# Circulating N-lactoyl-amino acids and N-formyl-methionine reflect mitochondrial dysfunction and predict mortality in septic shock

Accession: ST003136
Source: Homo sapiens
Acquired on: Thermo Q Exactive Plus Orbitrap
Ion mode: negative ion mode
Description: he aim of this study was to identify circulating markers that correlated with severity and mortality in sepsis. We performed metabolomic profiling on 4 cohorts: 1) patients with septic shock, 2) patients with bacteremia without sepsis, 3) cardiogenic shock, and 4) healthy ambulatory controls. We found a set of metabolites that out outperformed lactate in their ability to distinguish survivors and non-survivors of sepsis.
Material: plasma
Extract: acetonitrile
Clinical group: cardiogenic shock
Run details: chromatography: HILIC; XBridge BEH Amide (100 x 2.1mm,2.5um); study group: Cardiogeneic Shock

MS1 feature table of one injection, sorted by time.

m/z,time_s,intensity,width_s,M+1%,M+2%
200.034,200,2.7e5,8,-,-
210.932,200,2.3e5,15,-,-
276.978,200,1.9e5,12,-,-
222.968,200,1.7e5,15,-,-
277.090,200,1.2e5,9,-,-
166.984,200,1.1e5,20,-,-
329.923,200,1.0e5,13,-,-
253.942,200,9.7e4,20,-,-
278.975,200,8.2e4,14,-,-
445.254,200,6.7e4,20,-,-
209.934,200,5.8e4,17,-,-
214.997,200,5.3e4,14,-,-
233.935,200,3.7e4,16,-,-
94.922,200,3.3e4,23,-,-
191.108,200,3.2e4,7,-,-
252.942,201,5.0e5,29,-,-
330.919,201,4.8e5,14,24,36
162.839,201,2.9e5,46,-,-
312.909,201,2.3e5,17,-,-
346.092,201,1.4e5,10,-,-
251.945,201,1.3e5,13,-,-
314.905,201,1.0e5,14,-,-
310.116,201,9.6e4,10,-,-
367.055,201,8.1e4,8,-,-
236.928,201,5.5e4,11,-,-
348.089,201,5.4e4,7,-,-
311.912,201,5.2e4,13,-,-
175.025,201,2.9e4,11,-,-
250.945,202,4.2e4,17,-,-
300.968,202,3.0e4,12,-,-
385.028,203,4.0e4,9,-,-
276.055,203,2.8e4,9,-,-
185.022,204,2.8e5,16,-,-
217.062,204,9.9e4,17,-,-
187.019,204,9.1e4,15,-,-
253.019,204,6.8e4,12,-,-
172.958,204,6.1e4,26,-,-
282.052,204,3.5e4,9,-,-
245.078,206,3.0e5,11,10,-
114.031,206,1.1e5,10,-,-
158.119,206,6.1e4,10,-,-
305.099,206,4.3e4,9,-,-
162.042,206,2.8e4,11,-,-
258.921,207,2.3e5,27,-,-
276.932,207,1.1e5,25,-,-
193.013,207,8.8e4,10,-,-
97.005,207,6.5e4,10,-,-
232.925,207,5.2e4,21,-,-
286.912,207,3.4e4,20,-,-
195.010,207,3.1e4,7,-,-
305.055,208,7.8e5,10,12,32
293.055,208,1.5e5,9,-,-
257.078,208,1.1e5,10,-,-
295.052,208,5.1e4,10,-,-
583.257,208,3.5e4,6,-,-
137.036,209,1.6e5,27,-,-
259.921,209,4.3e4,21,-,-
619.289,213,3.4e5,5,31,-
215.015,213,2.9e5,10,6,37
77.016,213,2.4e5,8,-,-
621.305,213,4.6e4,5,-,-
199.954,214,9.5e4,39,-,-
332.077,214,6.2e4,9,-,-
597.306,214,5.1e4,8,-,-
263.119,214,3.1e4,9,-,-
156.103,214,2.8e4,9,-,-
180.053,216,1.2e5,10,-,-
595.289,216,9.9e4,6,-,-
739.803,216,6.7e4,11,-,-
840.002,216,4.6e4,16,-,-
195.114,216,3.8e4,9,-,-
741.801,216,3.2e4,6,-,-
242.044,217,3.4e4,9,-,-
198.954,218,8.2e5,39,-,-
199.038,218,3.2e5,15,7,37
262.620,218,3.1e5,5,-,-
197.958,218,1.8e5,39,-,-
526.248,218,8.4e4,5,-,-
280.993,218,6.8e4,7,-,-
141.980,218,3.3e4,6,-,-
303.012,218,3.2e4,10,-,-
293.066,218,3.1e4,6,-,-
94.030,218,2.8e4,23,-,-
356.916,218,2.8e4,23,-,-
139.985,219,3.2e5,10,-,-
243.135,219,2.4e5,6,-,-
462.177,219,1.0e5,6,-,-
134.013,219,6.9e4,10,-,-
282.991,219,6.5e4,7,-,-
264.626,219,6.5e4,5,-,-
318.968,219,4.6e4,7,-,-
316.970,219,4.1e4,7,-,-
98.036,219,4.0e4,6,-,-
335.102,219,3.6e4,6,-,-
476.183,219,3.5e4,9,-,-
838.505,219,3.2e4,11,110,-
783.670,219,3.1e4,12,-,-
241.119,221,3.7e5,10,10,-
156.067,221,9.9e4,18,-,-
167.035,221,8.2e4,11,-,-
252.088,221,8.0e4,6,-,-
350.088,221,7.9e4,5,-,-
611.380,221,7.6e4,11,-,-
498.324,221,4.9e4,10,-,-
199.970,221,3.1e4,22,-,-
197.068,222,2.0e5,10,-,-
146.028,222,8.4e4,8,-,-
108.920,222,8.0e4,29,-,-
200.951,222,6.2e4,36,-,-
301.983,222,5.7e4,7,-,-
138.056,222,5.2e4,12,-,-
497.659,222,5.0e4,11,-,-
127.943,222,4.9e4,19,-,-
138.988,222,4.7e4,15,-,-
110.985,222,4.5e4,7,-,-
302.928,222,4.5e4,20,-,-
429.241,222,4.5e4,5,-,-
140.035,222,4.4e4,27,-,-
499.656,222,4.1e4,9,-,-
944.510,222,3.4e4,9,-,-
139.015,222,3.4e4,6,-,-
220.938,222,3.0e4,19,-,-
693.335,222,2.8e4,16,-,-
331.480,222,2.7e4,23,-,-
140.976,223,5.6e5,23,-,-
142.973,223,5.4e5,25,-,-
105.019,223,4.5e5,11,-,-
87.973,223,4.2e5,23,-,-
126.031,223,3.7e5,13,-,-
195.976,223,3.4e5,19,-,-
89.970,223,3.1e5,19,-,-
264.101,223,2.8e5,5,-,-
74.940,223,2.4e5,20,-,-
112.015,223,2.2e5,15,-,-
127.051,223,2.2e5,7,-,-
193.979,223,2.2e5,25,-,-
127.015,223,2.2e5,18,-,-
215.010,223,1.8e5,33,-,-
197.973,223,1.6e5,21,-,-
123.949,223,1.5e5,21,-,-
302.114,223,1.2e5,5,-,-
288.779,223,9.2e4,16,-,-
106.923,223,8.6e4,29,-,-
695.332,223,8.4e4,9,-,-
201.113,223,7.2e4,15,-,-
329.483,223,7.0e4,20,-,-
328.484,223,6.6e4,19,-,-
330.481,223,6.4e4,12,-,-
125.001,223,5.4e4,9,-,-
248.979,223,5.4e4,7,-,-
170.046,223,5.3e4,11,-,-
694.667,223,5.1e4,13,-,-
694.001,223,5.0e4,25,-,-
218.941,223,4.7e4,11,-,-
319.241,223,4.6e4,9,-,-
280.236,223,4.6e4,18,-,-
836.009,223,4.4e4,22,-,-
91.967,223,4.2e4,23,-,-
696.664,223,3.9e4,16,-,-
354.986,223,3.9e4,11,-,-
356.983,223,3.8e4,11,-,-
835.342,223,3.7e4,7,-,-
137.996,223,3.2e4,5,-,-
355.984,223,3.2e4,21,-,-
112.999,224,7.8e5,12,11,14
131.035,224,7.2e5,12,6,-
112.986,224,5.6e5,12,-,-
145.051,224,5.2e5,10,-,-
166.018,224,5.0e5,7,-,-
119.045,224,4.4e5,15,-,-
173.082,224,3.7e5,11,-,-
159.066,224,3.5e5,11,-,-
187.098,224,3.1e5,12,13,-
307.048,224,2.6e5,4,-,-
108.030,224,2.5e5,11,-,-
196.029,224,2.3e5,5,-,-
222.077,224,2.3e5,8,-,-
125.946,224,1.7e5,21,-,-
257.176,224,1.3e5,7,-,-
481.245,224,1.2e5,15,-,-
123.048,224,1.2e5,13,-,-
120.049,224,1.1e5,13,-,-
156.030,224,1.1e5,12,-,-
319.059,224,1.0e5,7,-,-
121.044,224,9.7e4,11,-,-
121.033,224,9.6e4,10,-,-
133.061,224,8.0e4,13,-,-
838.006,224,7.8e4,22,-,-
99.926,224,7.6e4,28,-,-
291.210,224,7.4e4,11,-,-
138.020,224,6.6e4,26,-,-
303.980,224,5.4e4,6,-,-
839.336,224,5.1e4,6,-,-
154.026,224,4.1e4,16,-,-
171.041,224,3.6e4,7,-,-
214.077,225,7.0e5,4,-,-
144.030,225,6.3e5,5,-,-
144.067,225,5.7e5,8,11,-
220.114,225,5.6e5,4,-,-
158.082,225,5.1e5,10,11,-
94.981,225,5.0e5,5,-,-
79.957,225,4.6e5,5,-,-
129.036,225,3.6e5,5,-,-
132.055,225,3.3e5,5,-,-
314.056,225,3.1e5,5,24,-
255.160,225,2.8e5,6,-,-
186.114,225,2.7e5,6,-,-
130.051,225,2.7e5,16,-,-
93.997,225,2.7e5,4,-,-
161.082,225,2.5e5,4,-,-
231.992,225,2.3e5,4,-,-
145.014,225,2.2e5,8,-,-
157.062,225,1.8e5,11,-,-
217.035,225,1.7e5,5,-,-
125.991,225,1.7e5,4,-,-
183.139,225,1.6e5,4,-,-
159.030,225,1.5e5,7,-,-
228.043,225,1.5e5,5,-,-
251.021,225,1.4e5,7,-,-
189.004,225,1.3e5,7,-,-
114.056,225,1.2e5,16,-,-
88.041,225,1.2e5,18,-,-
185.082,225,1.1e5,13,-,-
157.051,225,1.1e5,13,-,-
99.045,225,1.0e5,5,-,-
253.083,225,9.8e4,5,-,-
123.020,225,7.5e4,23,-,-
395.128,225,7.0e4,11,-,-
187.061,225,5.8e4,20,-,-
172.062,225,5.5e4,8,-,-
123.056,225,5.3e4,18,-,-
169.087,225,5.3e4,10,-,-
141.012,225,5.2e4,18,-,-
836.674,225,4.7e4,15,143,-
196.843,225,4.3e4,13,-,-
127.040,225,3.8e4,12,-,-
115.040,227,8.1e5,8,5,15
195.033,227,5.2e5,5,-,-
132.868,227,4.6e5,45,-,-
283.264,227,4.4e5,22,24,-
233.084,227,4.0e5,8,-,-
236.103,227,3.3e5,7,-,-
180.034,227,3.0e5,5,-,-
281.249,227,2.9e5,20,25,-
139.007,227,2.8e5,4,-,-
100.004,227,2.4e5,8,-,-
279.233,227,2.3e5,18,-,-
134.865,227,2.3e5,47,-,-
249.061,227,2.1e5,8,-,-
210.033,227,2.0e5,5,-,-
111.045,227,1.8e5,5,-,-
128.047,227,1.7e5,6,-,-
112.040,227,1.4e5,23,-,-
328.998,227,1.4e5,8,-,-
143.071,227,1.3e5,30,-,-
243.160,227,1.3e5,6,-,-
91.051,227,1.3e5,22,-,-
269.212,227,1.2e5,23,-,-
289.189,227,1.2e5,5,-,-
110.025,227,1.1e5,22,-,-
252.080,227,1.1e5,5,-,-
288.010,227,1.1e5,6,-,-
254.039,227,1.1e5,6,-,-
157.087,227,1.1e5,49,-,-
158.046,227,1.0e5,6,-,-
284.991,227,9.7e4,7,-,-
305.055,227,9.3e4,8,-,-
253.218,227,9.2e4,26,-,-
297.243,227,9.0e4,11,-,-
235.106,227,8.9e4,5,-,-
190.018,227,8.8e4,5,-,-
171.103,227,8.7e4,45,-,-
171.066,227,8.6e4,21,-,-
332.017,227,8.1e4,5,-,-
327.162,227,8.1e4,7,-,-
303.233,227,7.9e4,16,-,-
250.024,227,7.8e4,6,-,-
139.051,227,7.0e4,17,-,-
337.058,227,7.0e4,5,-,-
113.061,227,6.6e4,21,-,-
141.031,227,6.1e4,22,-,-
124.040,227,5.7e4,23,-,-
155.046,227,5.6e4,18,-,-
127.076,227,5.3e4,13,-,-
138.031,227,5.1e4,15,-,-
126.020,227,4.7e4,36,-,-
164.035,227,4.7e4,15,-,-
100.041,227,4.1e4,13,-,-
271.228,227,3.8e4,18,-,-
94.039,227,3.7e4,11,-,-
295.228,227,3.6e4,11,-,-
253.145,228,4.6e5,5,-,-
136.863,228,1.1e5,46,-,-
325.165,228,1.1e5,7,-,-
122.025,228,9.6e4,31,-,-
143.131,228,9.0e4,8,-,-
232.087,228,8.0e4,7,-,-
278.938,228,7.2e4,11,-,-
208.062,228,7.2e4,8,-,-
227.202,228,6.7e4,41,-,-
187.120,228,6.5e4,5,-,-
267.035,228,6.2e4,21,-,-
328.002,228,5.7e4,5,-,-
303.012,228,5.6e4,9,-,-
136.052,228,5.3e4,16,-,-
159.103,228,5.2e4,21,-,-
300.968,228,5.1e4,11,-,-
241.217,228,5.0e4,25,-,-
434.893,228,4.9e4,11,-,-
145.087,228,4.9e4,22,-,-
248.064,228,4.5e4,6,-,-
333.916,228,4.3e4,12,-,-
207.014,229,3.8e5,8,-,-
157.027,229,2.0e5,16,-,-
137.024,229,1.9e5,11,-,-
92.975,229,1.4e5,27,-,-
234.931,229,1.2e5,11,-,-
235.068,229,1.2e5,11,-,-
144.103,229,1.0e5,9,-,-
125.900,229,9.2e4,17,-,-
93.035,229,9.2e4,10,-,-
197.046,229,8.4e4,10,-,-
242.044,229,6.8e4,7,-,-
257.925,229,6.5e4,13,-,-
130.087,229,4.4e4,22,-,-
237.066,229,4.0e4,9,-,-
224.028,230,7.3e5,7,-,-
100.023,230,7.2e5,6,-,-
144.012,230,4.4e5,6,-,-
539.250,230,1.9e5,6,-,-
163.007,230,1.7e5,7,-,-
147.047,230,1.7e5,11,-,-
121.051,230,1.5e5,10,-,-
314.906,230,1.3e5,8,-,-
226.024,230,1.3e5,6,-,-
262.039,230,1.1e5,7,-,-
251.095,230,1.1e5,5,-,-
206.017,230,1.0e5,8,-,-
313.909,230,8.4e4,9,-,-
159.024,230,8.4e4,11,-,-
114.935,230,7.0e4,17,-,-
242.961,230,3.9e4,5,-,-
336.073,231,6.1e5,6,-,-
210.932,231,3.9e5,9,-,-
181.072,231,2.8e5,9,-,-
158.939,231,2.3e5,7,-,-
193.035,231,2.0e5,5,-,-
303.002,231,1.7e5,7,-,-
246.992,231,1.6e5,7,-,-
219.037,231,1.4e5,11,-,-
209.934,231,1.1e5,12,-,-
261.001,231,8.9e4,6,-,-
597.365,231,8.5e4,5,-,-
195.053,231,8.4e4,6,-,-
267.124,231,7.0e4,7,-,-
336.899,231,5.9e4,5,-,-
462.287,231,5.5e4,7,-,-
259.113,231,5.5e4,6,-,-
511.291,233,5.9e5,5,29,-
160.936,233,5.6e5,5,-,-
132.900,233,4.3e5,7,-,-
627.375,233,3.6e5,5,-,-
191.083,233,2.5e5,5,-,-
479.229,233,2.5e5,5,-,-
159.939,233,1.6e5,5,-,-
222.968,233,1.6e5,14,-,-
332.077,233,1.3e5,6,-,-
117.929,233,1.2e5,14,-,-
170.829,233,8.3e4,9,-,-
138.890,233,7.9e4,5,-,-
160.868,233,7.7e4,12,-,-
286.912,233,6.8e4,5,-,-
280.938,233,4.8e4,14,-,-
291.084,233,4.3e4,7,-,-
156.912,233,3.6e4,14,-,-
418.143,234,8.5e5,5,26,38
308.078,234,4.2e5,5,-,-
220.971,234,3.9e5,12,-,-
137.892,234,3.2e5,7,-,-
525.271,234,2.8e5,5,-,-
267.074,234,2.3e5,7,-,-
343.995,234,2.2e5,9,-,-
254.939,234,2.2e5,12,-,-
195.906,234,1.9e5,9,-,-
238.913,234,1.8e5,5,-,-
161.842,234,1.7e5,11,-,-
171.078,234,1.7e5,7,-,-
303.050,234,1.1e5,7,-,-
157.037,234,1.0e5,15,-,-
158.871,234,8.5e4,14,-,-
275.036,234,8.2e4,14,-,-
173.057,234,8.0e4,16,-,-
156.044,234,7.2e4,7,-,-
316.890,234,7.2e4,9,-,-
236.953,234,7.0e4,10,-,-
228.814,234,6.7e4,6,-,-
214.997,234,5.5e4,16,-,-
192.911,234,5.4e4,8,-,-
219.078,234,5.0e4,11,-,-
112.896,234,4.7e4,9,-,-
